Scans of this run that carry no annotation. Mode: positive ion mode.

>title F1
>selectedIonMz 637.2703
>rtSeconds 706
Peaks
147.1086 0.112
239.0347 0.092
337.0048 0.481
338.0076 0.074
393.0641 0.471
394.0681 0.100
449.1233 0.037
469.0942 0.114
525.1511 0.390
526.1541 0.152
581.2098 1.000
582.2134 0.354
583.2180 0.059
637.2702 0.276

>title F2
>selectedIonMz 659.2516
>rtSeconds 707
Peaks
169.9923 0.044
199.9275 0.032
301.1198 0.041
309.1460 0.034
310.1449 0.068
324.1533 0.045
325.1612 0.031
341.1720 0.033
363.1699 0.046
526.1572 0.060
594.8488 0.034
616.1422 0.037
617.1561 0.040
659.2512 1.000

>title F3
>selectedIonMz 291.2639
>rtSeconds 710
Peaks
113.9626 0.301
115.9590 1.000
117.9584 0.261
124.9647 0.164
133.9665 0.413
155.0085 0.121
159.0110 0.106
161.1033 0.109
184.9311 0.177
188.8755 0.143
208.8754 0.192
228.8584 0.177
229.9564 0.149
261.2072 0.113

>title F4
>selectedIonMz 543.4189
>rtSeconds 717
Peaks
144.0737 0.064
147.1150 0.055
159.9847 0.057
184.9372 0.055
201.0609 0.057
208.8839 0.059
294.8641 0.073
359.1620 0.106
402.8806 0.056
410.8112 0.059
429.7799 0.063
478.3274 0.079
494.1183 0.064
543.4217 1.000

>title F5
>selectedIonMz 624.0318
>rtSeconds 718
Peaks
289.9418 0.013
331.9531 0.016
351.9574 0.013
393.9702 0.035
413.9756 0.024
415.9706 0.026
455.9863 0.033
475.9926 0.029
477.9890 0.054
540.0045 0.122
541.0057 0.021
558.0152 0.056
622.0284 1.000
624.0308 0.035

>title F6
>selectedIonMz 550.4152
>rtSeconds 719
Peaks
155.0077 0.240
267.0842 0.121
327.1856 0.115
378.4027 1.000
379.4072 0.326
396.4112 0.315
397.4138 0.204
415.2424 0.125
476.3818 0.210
495.0190 0.126
505.3355 0.137
532.4036 0.170
533.4100 0.159
550.4157 0.257

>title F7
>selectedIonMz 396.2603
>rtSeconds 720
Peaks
97.9682 0.221
113.9759 0.196
140.9973 0.201
174.9857 0.205
176.9838 0.206
189.0024 0.197
201.0170 0.196
229.1551 1.000
310.1482 0.222
323.1922 0.230
327.1596 0.267
329.1721 0.269
330.1849 0.212
379.2567 0.416

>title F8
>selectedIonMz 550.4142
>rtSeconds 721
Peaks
151.0842 0.085
155.0078 0.188
192.9900 0.087
198.0458 0.134
246.0459 0.091
304.7590 0.085
311.2864 0.300
378.4039 1.000
379.0567 0.087
379.4092 0.354
396.4102 0.268
397.4146 0.109
476.3849 0.223
550.4200 0.288

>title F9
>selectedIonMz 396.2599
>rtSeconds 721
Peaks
115.9590 0.286
158.9937 0.251
170.9928 0.226
173.0091 0.223
184.9856 0.244
189.0057 0.226
210.8714 0.216
229.1554 1.000
230.1570 0.245
257.1859 0.256
283.1278 0.461
323.1973 0.423
339.1902 0.216
379.2553 0.919

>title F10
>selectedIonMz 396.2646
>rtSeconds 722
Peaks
199.0004 0.095
201.1278 0.070
229.1577 1.000
230.1617 0.091
238.8735 0.073
244.1828 0.093
283.1302 0.158
323.1989 0.249
325.1769 0.170
339.1943 0.197
347.1869 0.084
379.2605 0.632
380.2644 0.168
381.2413 0.132

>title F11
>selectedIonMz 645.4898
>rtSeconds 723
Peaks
138.0327 0.048
148.8876 0.045
152.0623 0.049
183.0310 0.043
185.1590 0.046
188.0999 0.046
295.0826 0.044
301.1403 0.058
310.1525 0.066
329.1780 0.045
387.2004 0.060
429.2388 0.046
521.4103 0.048
645.4883 1.000

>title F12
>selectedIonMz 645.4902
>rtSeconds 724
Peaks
177.1115 0.071
198.0340 0.062
215.8650 0.046
222.0535 0.052
229.1322 0.046
254.0916 0.052
258.1356 0.053
308.1432 0.058
310.1555 0.097
311.1596 0.064
329.1722 0.047
389.2106 0.066
607.7234 0.046
645.4882 1.000

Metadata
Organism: Homo sapiens
Acquired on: maXis
Preparation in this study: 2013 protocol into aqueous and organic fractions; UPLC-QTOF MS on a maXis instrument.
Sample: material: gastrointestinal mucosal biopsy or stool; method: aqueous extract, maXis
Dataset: Human dataset
Repository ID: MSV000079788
